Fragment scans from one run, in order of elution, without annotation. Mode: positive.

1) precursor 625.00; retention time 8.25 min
84.960 11
91.054 9
105.070 9
145.100 8
201.047 11
211.112 10
268.206 8
270.222 9
279.093 12
280.205 8
282.221 12
290.285 14
300.268 9
302.284 8
314.285 23
316.300 8
326.284 13
328.300 11
337.105 32
337.178 8
401.173 18
405.348 9
411.200 100
412.203 19
441.223 13
493.279 8
499.232 12
529.280 10

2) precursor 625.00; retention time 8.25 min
84.960 11
91.055 10
105.070 9
145.101 8
201.047 14
211.111 10
268.206 10
270.222 9
279.093 15
280.206 9
282.222 13
290.284 11
300.269 8
302.284 9
312.268 9
314.285 24
316.300 8
326.285 13
328.300 14
337.105 40
401.173 16
411.200 100
412.203 20
441.221 10
493.279 8
499.231 11
529.275 9
537.303 9

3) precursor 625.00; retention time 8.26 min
84.960 11
91.054 8
105.070 8
107.085 8
119.086 7
145.101 8
163.113 9
201.047 12
211.112 9
268.206 8
279.093 14
280.206 8
282.221 12
290.285 7
298.254 7
300.269 9
302.284 10
312.269 8
314.284 23
316.298 8
326.284 13
328.299 14
337.105 34
401.172 21
411.200 100
412.204 20
493.277 7
537.305 9

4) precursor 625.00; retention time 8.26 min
84.960 10
91.055 8
105.070 8
107.086 8
119.086 7
145.102 8
163.112 7
201.047 12
211.112 10
268.207 9
279.094 13
280.206 8
282.222 12
299.201 7
300.269 7
302.284 11
312.269 9
314.284 22
316.299 8
326.284 13
328.299 16
335.162 8
337.105 25
401.173 37
411.199 100
412.203 19
493.278 7
537.301 9

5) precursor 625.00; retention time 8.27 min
84.960 11
91.054 8
105.070 8
119.086 9
201.047 13
211.111 11
248.202 8
262.081 9
268.206 10
279.094 13
280.205 9
282.222 13
298.254 8
302.285 9
312.269 9
314.284 24
316.299 9
326.284 15
328.300 20
335.163 16
337.105 17
401.173 64
402.176 16
411.200 100
412.203 18
493.275 8
537.303 9
581.329 9

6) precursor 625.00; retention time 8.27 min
84.960 14
91.055 12
105.070 10
107.086 10
201.047 15
211.113 13
248.201 10
262.082 11
268.207 13
279.093 16
280.206 14
282.221 15
300.270 10
302.284 13
312.269 11
314.285 30
316.300 11
326.285 19
328.299 23
335.163 27
337.107 11
337.236 10
401.172 98
402.177 24
411.200 100
412.205 20
519.416 12
537.304 13

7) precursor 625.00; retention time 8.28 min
84.960 15
91.055 9
95.086 9
197.095 11
201.047 17
211.112 12
248.201 10
262.082 11
268.206 11
279.093 17
280.206 13
282.221 14
298.254 9
300.269 10
302.285 11
312.270 12
314.284 28
316.300 12
326.284 20
328.299 24
335.162 26
337.235 12
401.172 100
402.176 23
411.201 70
412.203 12
519.416 9
537.304 11

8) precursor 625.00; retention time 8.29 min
84.960 23
91.055 17
105.070 18
119.086 17
201.047 26
211.111 22
266.190 17
268.207 20
270.222 17
279.094 28
280.206 22
282.221 22
298.254 17
300.269 19
302.285 21
312.270 18
314.284 46
316.300 20
326.285 39
328.300 46
335.162 29
401.173 100
402.177 23
411.202 80
485.252 33
497.236 34
537.304 18
573.303 20

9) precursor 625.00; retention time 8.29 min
84.960 30
91.055 23
105.071 22
201.047 35
210.087 25
211.112 26
256.206 21
266.190 25
268.207 22
270.222 20
279.095 34
280.207 25
282.223 32
300.268 22
302.285 22
312.270 22
314.285 55
326.285 48
328.300 59
335.163 23
401.173 68
411.201 100
481.278 21
485.253 65
497.239 58
537.304 26
543.261 25
573.304 29

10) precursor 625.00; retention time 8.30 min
84.960 26
105.070 18
201.047 35
210.087 29
211.112 25
256.206 20
266.190 22
268.206 20
270.222 19
279.094 35
280.206 20
282.221 24
300.269 19
302.285 21
312.269 20
314.284 47
316.300 20
326.285 47
328.300 48
401.172 30
411.200 100
412.204 20
481.278 23
485.251 79
486.257 20
497.236 57
543.258 32
573.302 24

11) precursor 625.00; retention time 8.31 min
84.960 23
91.054 20
105.070 18
131.085 18
201.047 28
210.087 27
211.112 21
256.207 19
268.206 19
270.222 18
279.094 31
280.206 19
282.221 26
298.253 17
300.269 17
314.284 44
315.158 22
326.285 43
328.300 40
411.200 100
412.203 18
465.283 17
481.279 19
485.251 71
486.255 17
497.237 49
537.304 17
543.258 36

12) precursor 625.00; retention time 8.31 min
84.960 22
91.055 24
105.070 22
115.055 18
131.085 23
133.101 19
201.048 33
210.087 28
211.113 24
233.118 21
268.207 18
279.094 33
280.206 19
282.222 28
299.200 18
300.270 19
314.285 49
315.157 25
316.301 20
317.172 21
326.284 43
328.299 40
411.199 100
412.205 18
481.277 19
485.251 61
497.237 56
543.257 34

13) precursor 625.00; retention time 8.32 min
84.960 27
91.054 23
105.070 23
119.086 22
131.085 24
133.100 20
201.047 36
210.088 29
211.112 26
233.118 36
268.206 22
279.095 39
280.207 22
282.222 33
299.201 26
300.270 21
312.270 20
314.285 50
315.157 26
316.300 22
317.172 22
326.285 50
328.300 46
411.200 100
485.251 46
497.237 58
537.302 21
543.260 26

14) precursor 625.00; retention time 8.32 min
84.960 34
91.055 32
105.070 29
119.086 28
131.085 27
133.101 31
145.101 27
201.048 45
210.087 38
211.111 30
233.117 48
279.094 44
280.207 26
282.222 39
299.201 28
300.269 28
312.270 25
314.285 66
316.300 32
317.172 27
326.284 57
328.300 56
411.200 100
481.279 26
485.252 31
497.236 78
537.301 26
543.258 25

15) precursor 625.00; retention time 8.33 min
84.960 36
91.055 37
105.070 34
119.086 33
131.085 31
201.047 55
210.088 46
211.112 35
233.118 71
265.110 37
268.206 33
270.222 31
279.094 52
280.207 35
281.153 36
282.222 48
298.253 30
299.201 32
300.269 32
314.285 87
316.300 42
326.284 70
328.300 71
411.200 95
465.281 34
481.281 33
497.237 100
537.303 30

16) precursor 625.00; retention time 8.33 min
84.960 47
91.055 31
105.071 35
201.047 52
207.066 30
210.087 48
211.112 49
233.118 60
265.111 44
266.130 37
268.206 38
270.222 35
279.094 56
280.206 32
281.154 52
282.222 52
290.286 33
299.202 37
300.269 36
312.270 33
314.284 90
316.299 42
326.284 70
328.300 75
411.201 82
481.279 38
497.237 100
617.328 34

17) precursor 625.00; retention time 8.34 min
84.960 39
91.055 30
105.070 29
201.047 49
210.088 51
211.111 45
233.118 42
265.109 47
266.130 43
268.206 30
279.093 53
280.206 31
281.154 56
282.222 50
290.285 36
299.200 31
302.285 28
314.284 76
316.299 34
326.283 66
328.300 79
397.184 33
411.201 56
465.283 30
481.281 32
497.236 100
498.242 28
617.329 42

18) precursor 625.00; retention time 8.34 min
84.960 32
105.071 26
201.047 39
207.067 25
210.087 50
211.112 46
265.109 44
266.130 31
268.207 26
279.094 41
280.205 28
281.154 41
282.222 42
290.284 33
299.201 27
300.269 25
302.285 26
314.285 61
316.299 25
326.284 50
328.300 63
397.183 35
411.204 44
481.280 26
497.237 100
498.239 26
529.276 40
617.328 35

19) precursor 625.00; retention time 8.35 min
84.960 23
105.070 19
201.047 28
207.066 18
210.087 46
211.110 32
265.108 32
266.128 19
268.206 19
279.094 30
280.207 25
281.154 22
282.222 36
290.285 20
299.200 19
302.285 18
314.284 39
316.300 19
326.285 32
328.300 44
397.185 35
411.203 25
481.275 22
497.237 100
498.239 22
529.276 53
587.284 23
617.329 23

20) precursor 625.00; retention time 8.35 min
84.960 19
105.070 14
201.047 19
207.066 14
210.087 46
211.111 28
265.109 27
268.207 13
279.094 20
280.206 22
282.223 27
299.201 15
300.271 14
302.286 15
314.284 30
316.300 13
326.284 25
328.300 36
397.184 39
411.201 18
481.276 17
497.236 100
498.241 23
529.277 62
530.281 17
537.304 13
587.284 33
617.329 14

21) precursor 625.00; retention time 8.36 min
84.960 17
91.055 13
105.070 14
201.047 20
210.087 46
211.111 25
248.202 12
265.108 24
279.094 22
280.206 23
282.222 24
299.202 12
302.285 16
314.285 30
316.299 12
326.284 22
327.168 24
328.300 35
351.183 13
397.184 54
411.200 17
481.280 21
497.237 100
498.239 24
529.277 73
530.279 19
587.283 44
588.287 12

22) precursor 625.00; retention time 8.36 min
84.960 16
91.054 12
105.070 13
119.085 12
201.047 20
210.087 42
211.112 21
265.108 22
279.093 20
280.207 22
282.222 21
300.286 17
302.285 14
314.284 27
316.300 14
326.285 21
327.168 42
328.300 34
397.184 74
411.201 16
481.279 20
497.236 100
498.240 22
529.277 64
530.282 18
537.299 12
587.283 41
588.287 12

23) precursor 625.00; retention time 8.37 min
84.960 15
95.086 13
105.070 15
119.086 14
121.101 14
201.047 18
210.086 33
211.112 18
223.109 13
265.108 19
279.095 19
280.207 21
282.221 20
300.287 19
314.284 25
316.300 13
326.284 19
327.168 62
328.301 31
397.184 100
398.188 17
411.201 13
465.284 13
481.281 22
497.237 90
498.241 21
529.277 47
587.284 36

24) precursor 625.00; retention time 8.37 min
84.960 13
91.054 12
105.070 13
119.086 12
201.047 14
210.087 18
211.111 15
256.171 13
265.107 17
279.095 15
280.207 13
282.222 16
300.280 19
314.285 22
315.196 13
316.299 12
326.285 15
327.168 59
328.300 25
337.177 21
397.184 100
398.186 18
412.322 22
481.281 18
497.237 57
498.241 13
529.277 24
587.285 19

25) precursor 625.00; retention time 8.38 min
84.960 12
91.055 11
95.087 12
119.086 12
121.102 11
201.047 15
207.066 12
210.087 12
211.111 14
223.109 11
256.171 20
265.108 16
279.094 15
280.205 12
282.222 15
314.285 20
315.196 21
326.285 14
327.168 56
328.300 22
337.178 37
397.184 100
398.187 19
412.322 38
481.279 16
493.280 11
497.238 40
529.279 13

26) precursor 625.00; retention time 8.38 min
84.960 15
91.054 13
119.086 12
201.047 17
207.067 14
211.110 18
256.171 35
265.108 21
269.193 16
279.093 17
280.207 14
282.222 17
297.186 13
314.284 23
315.195 34
316.300 14
326.285 16
327.169 51
328.301 27
337.178 58
397.184 100
398.187 18
412.321 53
413.324 14
429.189 30
481.280 17
493.279 13
497.238 34

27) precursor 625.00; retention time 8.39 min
84.960 18
201.047 20
207.066 18
211.107 28
256.170 54
265.107 25
269.193 15
270.221 17
279.094 21
280.206 19
282.222 22
294.187 17
297.186 16
314.285 28
315.196 44
316.299 16
326.284 20
327.168 35
328.301 32
337.178 76
397.184 81
412.321 57
429.189 100
430.193 22
481.280 20
493.277 17
497.238 31
573.304 19

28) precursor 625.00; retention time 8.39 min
84.960 7
173.060 10
201.047 10
207.066 10
210.090 6
211.107 15
256.170 23
265.108 10
269.195 7
270.222 8
279.094 9
280.206 8
282.222 11
294.187 10
314.284 10
315.195 15
326.284 9
327.168 8
328.300 15
337.178 27
397.183 19
412.321 16
429.189 100
430.192 24
481.280 8
493.279 6
497.237 13
573.304 17

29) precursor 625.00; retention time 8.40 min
105.034 5
149.024 4
173.060 11
201.048 5
207.066 7
211.105 9
256.170 10
265.108 7
270.222 5
279.095 4
280.206 5
282.223 6
294.186 6
314.285 6
315.196 6
326.285 4
328.300 8
337.178 10
397.183 5
412.322 4
429.189 100
430.192 23
497.238 8
573.304 16
574.306 5

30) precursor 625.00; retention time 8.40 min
105.034 5
173.060 11
207.066 6
211.105 6
256.171 5
265.109 5
282.223 5
294.186 5
328.301 6
429.189 100
430.192 23
497.237 6
573.303 15
574.307 5

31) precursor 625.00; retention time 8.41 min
105.034 5
173.060 11
207.066 5
211.107 5
265.109 4
328.300 5
429.189 100
430.192 23
497.236 5
573.303 13

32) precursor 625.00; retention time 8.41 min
105.034 5
149.024 4
173.060 11
207.066 6
265.109 5
328.301 5
429.189 100
430.193 22
497.238 7
573.304 12

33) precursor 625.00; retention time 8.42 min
105.034 4
149.024 5
173.060 11
207.066 7
210.087 5
211.109 4
265.109 6
282.222 4
328.300 6
429.189 100
430.193 22
497.237 11
573.304 9
619.182 5

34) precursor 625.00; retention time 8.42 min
84.960 4
105.034 5
149.024 6
173.059 10
201.047 5
207.066 10
210.087 11
211.112 5
250.160 5
265.109 7
279.095 5
280.207 4
282.221 5
314.285 5
326.285 4
328.301 9
417.227 5
429.189 100
430.193 23
497.238 22
498.240 5
573.305 8
619.182 6
621.420 6

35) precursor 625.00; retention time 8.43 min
84.960 7
110.034 6
149.023 9
173.060 10
201.047 8
207.066 15
210.087 21
211.111 8
221.121 5
250.159 10
265.109 9
279.094 8
280.207 6
282.222 8
314.285 9
316.300 6
326.285 7
328.300 14
335.163 9
342.316 6
429.189 100
430.193 21
497.237 42
498.240 9
573.306 6
617.332 6
619.182 8
621.418 13

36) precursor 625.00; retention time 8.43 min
149.024 11
173.060 10
201.047 11
207.066 17
210.087 34
211.110 16
215.106 9
221.121 9
227.097 9
250.160 20
265.108 12
279.094 13
280.206 9
282.221 12
296.202 10
314.285 12
326.284 9
328.300 18
335.162 24
342.316 10
351.180 9
429.189 100
430.192 23
497.237 62
498.239 13
617.329 20
619.181 10
621.418 23

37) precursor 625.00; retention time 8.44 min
149.024 8
173.059 10
201.047 8
207.066 14
210.087 26
211.111 20
215.107 13
221.120 8
227.098 9
250.159 17
265.109 8
279.094 8
282.222 9
290.285 10
296.201 27
297.201 8
314.285 9
328.300 13
333.147 8
335.162 40
429.189 100
430.192 22
497.236 48
498.240 11
617.330 33
618.334 11
619.182 8
621.418 22

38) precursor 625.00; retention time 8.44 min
105.034 6
149.024 5
173.060 11
207.067 7
210.087 13
211.112 17
215.107 11
221.121 6
227.099 6
250.159 12
264.175 9
282.222 5
290.285 6
295.170 6
296.202 42
297.203 9
314.285 5
328.301 8
333.148 7
335.162 42
336.166 8
429.189 100
430.193 22
497.237 25
498.240 5
617.330 31
618.333 10
621.419 16

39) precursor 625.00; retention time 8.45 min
105.034 6
173.060 11
207.066 5
210.087 7
211.112 16
215.107 9
250.160 8
264.175 11
267.176 5
295.170 6
296.201 51
297.203 12
328.300 5
333.147 6
335.162 41
336.166 8
423.199 7
429.189 100
430.192 22
497.237 13
617.330 27
618.334 9
621.419 14

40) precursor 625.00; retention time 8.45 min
105.034 6
173.060 11
211.112 14
215.107 7
250.159 7
264.175 13
267.176 5
295.169 6
296.201 65
297.203 15
328.300 4
333.147 4
335.162 39
336.166 8
423.200 13
429.189 100
430.192 23
497.237 8
617.330 21
618.333 7
621.418 13
622.422 4

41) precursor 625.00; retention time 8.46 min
105.034 6
173.060 11
211.112 15
215.106 6
250.160 6
264.175 16
267.175 5
295.170 6
296.202 82
297.204 19
328.301 4
335.162 39
336.166 8
423.200 27
424.204 5
429.189 100
430.193 23
497.238 6
617.331 17
618.334 6
621.419 15
622.423 5

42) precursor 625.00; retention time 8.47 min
105.034 5
173.060 11
211.112 14
215.106 4
250.159 5
264.175 19
267.176 4
269.193 4
282.222 4
295.170 5
296.201 100
297.203 24
325.178 4
328.300 5
335.162 34
336.165 7
423.199 56
424.203 12
429.189 92
430.193 21
497.237 5
617.330 12
621.419 21
622.422 6

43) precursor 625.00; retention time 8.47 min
105.034 4
173.060 8
189.091 5
203.107 7
210.087 5
211.112 12
264.175 18
265.178 4
269.191 5
279.094 4
282.222 5
295.170 4
296.201 100
297.202 25
325.177 6
328.300 6
335.162 26
336.166 5
340.300 4
423.199 92
424.202 18
425.208 4
429.189 70
430.192 15
497.238 5
617.330 7
621.418 27
622.422 9

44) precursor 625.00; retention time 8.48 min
189.091 5
203.106 8
210.087 5
211.111 8
264.175 13
269.192 5
276.102 6
282.222 4
296.201 68
297.201 19
325.178 5
328.300 6
335.162 13
423.199 100
424.203 21
425.209 5
429.189 35
430.192 7
497.237 4
621.418 26
622.421 8

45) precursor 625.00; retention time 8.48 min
189.091 4
203.107 8
210.087 5
211.111 5
264.175 9
269.192 5
276.102 8
282.222 5
296.202 48
297.198 15
325.178 5
328.300 5
335.162 7
397.184 5
423.199 100
424.203 20
425.209 5
429.189 20
430.194 5
621.419 28
622.422 8

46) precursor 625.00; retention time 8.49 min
203.107 8
210.088 5
211.113 5
241.086 6
264.174 7
269.191 6
276.102 11
282.222 5
296.201 32
297.195 13
328.300 6
397.184 8
423.199 100
424.203 20
425.209 6
429.189 22
430.192 5
469.313 4
621.419 35
622.422 11

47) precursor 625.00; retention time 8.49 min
105.070 4
175.112 4
201.047 5
203.107 8
210.087 5
211.111 5
227.107 4
241.087 13
264.175 6
269.191 8
276.103 14
279.094 5
282.223 7
296.202 24
297.191 12
309.146 5
328.300 7
397.184 10
413.195 4
423.199 100
424.203 21
425.210 7
429.189 44
430.193 10
469.314 5
497.238 4
621.419 52
622.422 15

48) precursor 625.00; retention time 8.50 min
105.070 5
165.071 6
201.047 7
203.107 8
211.112 6
223.076 5
227.108 6
241.087 18
264.175 6
269.191 10
276.102 13
279.094 7
280.206 5
282.221 7
296.201 17
297.188 13
309.146 7
316.301 6
328.300 10
397.184 11
413.194 7
423.199 100
424.203 21
425.211 9
429.189 84
430.192 19
621.419 74
622.423 23

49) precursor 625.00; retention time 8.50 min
84.960 5
105.070 5
165.071 5
201.047 6
203.107 8
211.112 6
223.076 5
227.108 6
241.087 16
269.191 9
276.102 6
279.094 5
282.222 6
296.202 8
297.188 10
314.285 5
316.299 5
328.300 9
335.163 7
397.183 7
413.196 7
423.199 91
424.202 19
425.212 8
429.189 100
430.192 22
621.419 70
622.423 21

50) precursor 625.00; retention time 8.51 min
105.070 4
175.114 5
201.047 5
203.107 9
210.087 4
211.112 4
227.107 7
241.087 11
269.192 6
279.094 5
282.221 4
297.187 6
316.300 4
328.300 7
335.162 8
413.195 5
423.199 100
424.202 21
425.210 8
429.188 84
430.192 19
621.418 58
622.421 18

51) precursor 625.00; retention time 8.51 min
175.112 5
203.107 10
210.087 5
227.106 5
241.087 5
269.192 4
311.128 4
328.301 5
335.163 8
423.199 100
424.203 21
425.211 7
429.189 52
430.194 11
621.419 42
622.423 13

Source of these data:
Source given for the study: cover crops
Method: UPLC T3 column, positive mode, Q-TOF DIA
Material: root exudate
Setting: hydroponic
Dataset: CoverCrop RootExudates LCMS/MS DIA
MassIVE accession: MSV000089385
